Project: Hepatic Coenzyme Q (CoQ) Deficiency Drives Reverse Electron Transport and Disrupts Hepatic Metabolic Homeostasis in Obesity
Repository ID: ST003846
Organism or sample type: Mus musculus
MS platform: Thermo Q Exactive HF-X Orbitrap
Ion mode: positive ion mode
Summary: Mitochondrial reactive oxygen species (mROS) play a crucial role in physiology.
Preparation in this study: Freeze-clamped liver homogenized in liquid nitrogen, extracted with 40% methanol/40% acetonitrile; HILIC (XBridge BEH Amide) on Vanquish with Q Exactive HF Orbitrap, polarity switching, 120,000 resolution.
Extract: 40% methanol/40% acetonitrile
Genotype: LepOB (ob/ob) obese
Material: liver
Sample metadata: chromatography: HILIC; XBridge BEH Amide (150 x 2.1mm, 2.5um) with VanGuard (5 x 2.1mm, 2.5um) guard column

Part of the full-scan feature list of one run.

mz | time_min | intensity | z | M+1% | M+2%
173.079 | 4.21 | 3.2e6 | 1 | 7 | 1
218.139 | 4.26 | 4.1e6 | 1 | 10 | 1
239.149 | 4.28 | 5.2e6 | 1 | 10 | 1
128.954 | 4.28 | 1.1e6 | - | - | -
186.009 | 4.28 | 8.4e5 | - | - | -
256.175 | 4.28 | 7.4e5 | 1 | 10 | -
188.007 | 4.28 | 3.9e5 | - | - | -
137.107 | 4.28 | 3.0e5 | 1 | 8 | -
234.918 | 4.28 | 2.1e5 | - | - | -
254.071 | 4.28 | 2.1e5 | 1 | 12 | 37
195.123 | 4.31 | 6.1e6 | 1 | 8 | 1
151.097 | 4.31 | 1.7e6 | 1 | 7 | -
175.058 | 4.31 | 8.5e5 | 1 | 5 | -
133.086 | 4.31 | 6.2e5 | 1 | 7 | -
122.081 | 4.31 | 5.5e5 | 1 | 4 | -
88.076 | 4.31 | 4.8e5 | 1 | 5 | -
100.113 | 4.31 | 3.1e5 | 1 | 7 | -
177.112 | 4.31 | 2.9e5 | 1 | 8 | 10
168.123 | 4.31 | 2.5e5 | 1 | 6 | -
219.098 | 4.31 | 2.1e5 | - | - | -
89.060 | 4.33 | 6.2e5 | 1 | 4 | 6
141.066 | 4.35 | 8.0e5 | 1 | 6 | -
262.091 | 4.35 | 2.8e5 | - | - | -
157.061 | 4.35 | 2.3e5 | - | - | -
123.056 | 4.35 | 2.2e5 | 1 | 6 | -
211.069 | 4.38 | 1.0e6 | 1 | 8 | -
189.087 | 4.38 | 2.4e5 | 1 | 7 | -
128.018 | 4.44 | 2.3e6 | 1 | 3 | -
251.037 | 4.44 | 2.3e6 | 1 | 4 | 9
108.012 | 4.44 | 1.4e6 | 1 | 2 | 4
143.049 | 4.44 | 3.3e5 | - | - | -
501.066 | 4.44 | 2.6e5 | - | - | -
523.048 | 4.44 | 2.4e5 | 1 | 9 | 17
376.051 | 4.44 | 2.1e5 | - | - | -
128.026 | 4.46 | 3.2e5 | - | - | -
132.102 | 4.48 | 2.1e6 | 1 | 7 | -
86.097 | 4.48 | 8.8e5 | 1 | 7 | -
118.087 | 4.52 | 7.0e7 | 1 | 0 | 1
235.165 | 4.52 | 5.3e6 | 1 | 10 | 1
119.090 | 4.52 | 4.3e6 | 1 | 2 | -
176.139 | 4.52 | 7.1e5 | 1 | 7 | -
221.035 | 4.52 | 6.5e5 | 1 | 7 | 39
334.183 | 4.52 | 3.8e5 | 1 | 13 | -
144.102 | 4.52 | 3.3e5 | 1 | 8 | -
140.068 | 4.54 | 9.3e6 | 1 | 5 | -
257.147 | 4.56 | 5.9e6 | 1 | 10 | 1
156.042 | 4.56 | 2.7e5 | 1 | 5 | 11
122.081 | 4.65 | 3.2e5 | - | - | -
169.986 | 4.67 | 9.5e5 | 1 | 2 | 2
129.102 | 4.67 | 5.3e5 | - | - | -
121.966 | 4.70 | 2.8e5 | - | - | -
173.079 | 4.72 | 1.8e6 | 1 | 6 | 1
104.993 | 4.76 | 1.3e6 | - | - | -
179.035 | 4.85 | 1.5e6 | - | - | -
74.097 | 4.85 | 1.2e6 | 1 | 5 | -
297.202 | 4.85 | 5.7e5 | 1 | 12 | -
267.968 | 4.85 | 4.6e5 | - | - | -
269.966 | 4.85 | 4.3e5 | - | - | -
162.009 | 4.85 | 2.6e5 | - | - | -
128.026 | 4.93 | 2.2e5 | - | - | -
138.055 | 4.95 | 1.0e6 | 1 | 7 | -
126.022 | 5.13 | 4.6e7 | 1 | 0 | 6
148.004 | 5.13 | 3.1e6 | 1 | 2 | 4
251.037 | 5.13 | 1.9e6 | 1 | 4 | 9
108.012 | 5.13 | 1.4e6 | - | - | -
127.025 | 5.13 | 1.1e6 | - | - | -
127.021 | 5.13 | 4.1e5 | - | - | -
398.033 | 5.13 | 3.5e5 | 1 | 8 | 14
143.049 | 5.13 | 3.5e5 | - | - | -
246.022 | 5.13 | 3.1e5 | 1 | 7 | -
413.998 | 5.13 | 2.6e5 | - | - | -
523.048 | 5.13 | 2.2e5 | 1 | 10 | 21
204.996 | 5.15 | 1.1e6 | 1 | 4 | 5
288.984 | 5.15 | 3.2e5 | - | - | -
104.107 | 5.17 | 5.9e7 | 1 | 0 | -
105.111 | 5.17 | 3.9e6 | 1 | 2 | -
349.183 | 5.17 | 8.7e5 | 1 | 15 | -
388.254 | 5.17 | 5.5e5 | 1 | 16 | -
245.972 | 5.17 | 3.1e5 | - | - | -
393.209 | 5.17 | 2.2e5 | 1 | 21 | -
305.157 | 5.20 | 3.1e6 | 1 | 11 | 1
283.175 | 5.20 | 1.8e6 | 1 | 12 | -
344.228 | 5.20 | 1.3e6 | 1 | 14 | 2
327.201 | 5.20 | 3.9e5 | 1 | 15 | -
262.165 | 5.20 | 3.6e5 | - | - | -
138.055 | 5.22 | 5.8e6 | 1 | 8 | 1
300.202 | 5.22 | 1.7e6 | 1 | 12 | 1
160.037 | 5.22 | 5.6e5 | - | - | -
182.081 | 5.22 | 4.1e5 | 1 | 7 | -
261.131 | 5.24 | 6.1e6 | 1 | 10 | 1
98.976 | 5.24 | 1.4e6 | 1 | 2 | -
199.001 | 5.24 | 3.0e5 | - | - | -
277.105 | 5.24 | 2.5e5 | 1 | 12 | -
297.991 | 5.24 | 2.4e5 | 1 | 11 | -
256.965 | 5.24 | 2.2e5 | - | - | -
204.123 | 5.26 | 5.7e7 | 1 | 10 | 1
140.002 | 5.26 | 9.8e6 | 1 | 4 | 1
181.029 | 5.26 | 4.1e6 | 1 | 7 | 1
226.105 | 5.26 | 2.8e6 | 1 | 9 | -
180.979 | 5.26 | 2.0e6 | 1 | 4 | 1
